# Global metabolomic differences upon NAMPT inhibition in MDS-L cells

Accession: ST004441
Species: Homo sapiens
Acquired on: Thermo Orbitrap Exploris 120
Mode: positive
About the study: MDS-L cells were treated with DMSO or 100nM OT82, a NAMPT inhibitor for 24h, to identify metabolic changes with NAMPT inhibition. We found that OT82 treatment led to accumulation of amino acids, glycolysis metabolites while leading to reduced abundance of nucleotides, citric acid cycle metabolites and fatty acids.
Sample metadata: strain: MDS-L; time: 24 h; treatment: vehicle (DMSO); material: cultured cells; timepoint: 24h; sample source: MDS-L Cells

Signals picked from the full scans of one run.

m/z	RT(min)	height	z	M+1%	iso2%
878.810	0.62	4.4e4	-	-	-
646.833	0.62	4.4e4	-	-	-
156.042	0.62	4.3e4	-	-	-
181.084	0.62	4.0e4	-	-	-
277.910	0.62	3.1e4	-	-	-
168.147	0.62	2.8e5	-	-	-
140.068	0.62	1.6e5	-	-	-
574.876	0.62	1.2e5	-	-	-
532.895	0.62	9.7e4	-	-	-
623.879	0.62	8.9e4	-	-	-
828.343	0.62	8.3e4	-	-	-
963.817	0.62	8.0e4	-	-	-
472.902	0.62	7.8e4	-	-	-
191.077	0.62	5.7e4	-	-	-
726.362	0.62	4.6e4	-	-	-
708.842	0.62	4.2e4	-	-	-
799.831	0.62	3.9e4	-	-	-
408.919	0.62	4.0e5	1	14	11
476.907	0.62	3.5e5	1	20	-
725.861	0.62	2.3e5	-	-	-
748.857	0.62	1.9e5	1	27	-
827.841	0.62	1.9e5	-	-	-
135.003	0.62	1.5e5	-	-	-
816.845	0.62	1.4e5	-	-	-
185.115	0.62	1.3e5	-	-	-
166.047	0.62	1.1e5	-	-	-
929.822	0.62	1.0e5	-	-	-
209.078	0.62	9.5e4	-	-	-
689.864	0.62	8.5e4	-	-	-
775.829	0.62	8.4e4	-	-	-
843.815	0.62	6.9e4	-	-	-
309.125	0.62	5.6e4	-	-	-
139.048	0.62	5.3e4	-	-	-
180.063	0.62	5.1e4	-	-	-
187.192	0.62	4.9e4	-	-	-
757.851	0.62	4.7e4	-	-	-
546.893	0.62	3.9e4	-	-	-
677.359	0.63	4.8e5	2	74	-
813.334	0.63	4.1e5	-	-	-
340.932	0.63	4.0e5	-	-	-
